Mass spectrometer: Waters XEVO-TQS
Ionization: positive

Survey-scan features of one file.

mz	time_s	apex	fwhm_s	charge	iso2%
131.120	211	1.1e7	10	-	-
130.928	211	8.2e6	10	-	-
130.800	211	7.5e6	10	-	-
293.448	211	2.9e6	92	-	-
85.267	211	2.8e6	27	-	-
216.737	211	2.4e6	14	-	-
283.395	211	1.7e6	27	-	-
222.820	213	2.8e6	10	-	-
220.835	213	2.8e6	98	-	-
217.313	213	2.2e6	37	-	-
219.170	213	2.0e6	14	-	-
220.515	213	1.8e6	8	-	-
222.436	215	4.5e6	41	-	-
170.695	215	4.1e6	167	-	-
386.930	215	2.8e6	41	-	-
182.350	215	2.7e6	12	-	-
178.636	215	2.6e6	29	-	-
122.026	215	2.6e6	35	-	-
221.283	215	2.4e6	16	-	-
227.559	215	2.0e6	27	-	-
194.709	217	2.7e6	20	-	-
134.322	217	2.2e6	33	-	-
181.710	217	2.1e6	18	-	-
116.070	217	1.6e6	22	-	-
139.125	219	2.8e6	10	-	-
112.997	219	2.7e6	20	-	-
251.059	219	2.5e6	16	-	-
238.957	219	2.4e6	80	-	-
113.253	219	2.2e6	39	-	-
372.716	219	2.1e6	16	-	-
132.913	219	2.0e6	12	-	-
176.587	219	1.9e6	37	-	-
387.250	219	1.8e6	16	-	-
133.873	221	3.0e6	43	-	-
56.191	221	1.7e6	37	-	-
126.253	223	2.9e6	12	-	-
101.341	223	2.8e6	53	-	-
129.327	223	2.3e6	16	-	-
216.673	223	2.2e6	35	-	-
371.051	223	2.2e6	12	-	-
